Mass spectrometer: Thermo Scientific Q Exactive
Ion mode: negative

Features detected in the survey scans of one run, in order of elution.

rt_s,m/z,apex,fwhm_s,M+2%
241,329.161,4.3e5,5,-
241,341.197,4.2e5,4,-
241,299.114,4.2e5,7,-
241,313.131,4.1e5,6,-
241,141.056,3.9e5,7,-
241,325.202,3.9e5,3,-
241,357.156,3.8e5,5,-
241,171.066,3.7e5,12,-
241,317.125,3.6e5,8,-
241,225.113,3.5e5,4,-
241,357.192,3.5e5,5,-
241,327.182,3.4e5,3,-
241,357.229,3.4e5,3,-
241,311.151,3.2e5,4,-
241,309.111,3.2e5,11,-
241,327.146,3.1e5,5,-
241,739.512,3.1e5,6,-
241,343.213,3.1e5,3,-
241,313.239,3.1e5,3,-
241,127.077,3.0e5,9,-
241,331.140,2.9e5,8,-
241,265.085,2.9e5,5,-
241,285.207,2.8e5,3,-
241,349.179,2.7e5,4,-
241,321.148,2.7e5,3,-
241,321.111,2.7e5,4,-
241,301.166,2.6e5,5,-
241,343.140,2.6e5,7,-
241,325.167,2.5e5,4,-
241,311.187,2.5e5,4,-
241,289.121,2.4e5,4,-
241,315.109,2.4e5,10,-
241,373.187,2.3e5,5,-
241,197.118,2.3e5,4,-
241,397.187,2.3e5,4,-
241,317.161,2.2e5,4,-
241,301.202,2.2e5,4,-
241,349.142,2.1e5,4,-
241,385.189,2.1e5,4,-
241,351.158,2.1e5,3,-
241,371.208,2.1e5,5,-
241,790.543,2.0e5,4,-
241,291.101,2.0e5,4,-
241,387.167,2.0e5,5,-
242,231.088,1.6e6,7,-
242,127.040,1.2e6,56,-
242,762.509,1.1e6,5,-
242,245.103,1.1e6,6,-
242,868.608,1.0e6,4,16
242,143.071,9.3e5,32,-
242,201.113,7.3e5,4,-
242,271.155,7.2e5,3,-
242,233.103,6.7e5,5,-
242,335.163,6.7e5,3,-
242,285.171,6.6e5,4,-
242,277.122,6.3e5,4,-
242,315.146,6.2e5,5,-
242,249.126,6.1e5,3,-
242,273.098,5.7e5,18,-
242,203.093,5.2e5,8,-
242,343.177,5.1e5,4,-
242,183.066,5.0e5,13,-
242,287.150,4.9e5,4,-
242,295.096,4.5e5,3,-
242,325.106,4.3e5,5,-
242,271.192,4.2e5,3,-
242,131.071,3.6e5,6,-
242,281.140,3.6e5,3,-
242,183.103,3.4e5,4,-
242,341.161,3.4e5,4,-
242,892.607,3.2e5,5,-
242,303.109,3.2e5,9,-
242,395.148,3.2e5,4,-
242,291.137,3.1e5,3,-
242,211.098,3.1e5,4,-
242,411.348,3.0e5,3,-
242,267.124,3.0e5,3,-
242,155.071,3.0e5,6,-
242,307.132,3.0e5,4,-
242,381.133,2.9e5,7,-
242,355.213,2.9e5,3,-
242,369.169,2.8e5,4,-
242,203.056,2.7e5,15,-
242,331.177,2.7e5,4,-
242,355.177,2.5e5,4,-
242,329.197,2.5e5,5,-
242,245.140,2.4e5,5,-
242,111.082,2.3e5,3,-
242,287.223,2.2e5,3,-
242,303.145,2.2e5,5,-
242,358.297,2.1e5,4,-
242,337.123,2.1e5,3,-
242,333.147,2.1e5,3,-
242,315.254,2.0e5,4,-
242,327.218,2.0e5,4,-
242,238.068,2.0e5,5,-
242,155.108,2.0e5,7,-
242,377.173,2.0e5,3,-
242,337.159,2.0e5,4,-
242,227.129,1.3e6,4,-
